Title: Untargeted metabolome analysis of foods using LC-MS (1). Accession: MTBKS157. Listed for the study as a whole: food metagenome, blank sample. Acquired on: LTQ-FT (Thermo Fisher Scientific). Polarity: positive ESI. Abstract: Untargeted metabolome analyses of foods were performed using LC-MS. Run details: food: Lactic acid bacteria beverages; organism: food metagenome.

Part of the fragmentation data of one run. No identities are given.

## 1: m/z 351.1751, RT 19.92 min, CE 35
picco 131.8948: 5
picco 220.0236: 100

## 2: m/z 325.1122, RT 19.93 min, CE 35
picco 127.0410: 5
picco 144.8779: 8
picco 216.9180: 4
picco 229.0729: 4
picco 240.7439: 6
picco 246.9464: 6
picco 253.1724: 8
picco 258.7598: 25
picco 268.2605: 52
picco 269.1720: 18
picco 271.0183: 25
picco 288.9526: 100
picco 307.0478: 35

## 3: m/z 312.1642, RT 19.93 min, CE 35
picco 131.9879: 100
picco 184.0687: 7
picco 185.8536: 11
picco 294.1380: 14

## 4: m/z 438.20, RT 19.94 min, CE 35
picco 126.9421: 20
picco 132.0392: 100
picco 145.0632: 16
picco 288.9404: 20
picco 306.9510: 74
picco 348.0601: 6
picco 406.1336: 7
picco 419.7860: 21
picco 420.5032: 14

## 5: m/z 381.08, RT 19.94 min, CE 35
picco 201.1277: 4
picco 211.8061: 6
picco 219.0772: 9
picco 249.1678: 100
picco 250.2039: 14
picco 283.0939: 6
picco 290.7563: 26
picco 320.7919: 8
picco 362.9489: 53

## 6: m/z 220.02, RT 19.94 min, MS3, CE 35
picco 129.9971: 13
picco 173.3926: 5
picco 174.0311: 5
picco 184.0274: 32
picco 201.9165: 100

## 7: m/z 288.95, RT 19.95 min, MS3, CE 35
picco 108.9498: 24
picco 127.0398: 67
picco 144.8190: 7
picco 151.0707: 39
picco 165.0990: 57
picco 169.0397: 65
picco 179.0782: 11
picco 183.1077: 15
picco 202.8804: 51
picco 211.0988: 70
picco 223.4355: 20
picco 225.2269: 23
picco 228.0356: 14
picco 228.8065: 33
picco 243.1220: 34
picco 253.0176: 76
picco 259.1299: 30
picco 261.1368: 92
picco 271.2255: 100

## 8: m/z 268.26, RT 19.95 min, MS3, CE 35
picco 212.1294: 100
picco 213.1163: 8
picco 252.1349: 10

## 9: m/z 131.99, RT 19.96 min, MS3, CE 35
picco 85.9822: 100
picco 113.1458: 4

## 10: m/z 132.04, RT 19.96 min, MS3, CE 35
picco 85.8981: 100

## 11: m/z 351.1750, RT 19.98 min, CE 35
picco 131.9057: 5
picco 220.0743: 100

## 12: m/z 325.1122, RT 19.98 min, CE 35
picco 162.8743: 6
picco 258.7277: 7
picco 268.1555: 100
picco 269.2440: 23
picco 271.0624: 12
picco 288.9354: 39
picco 307.1581: 13
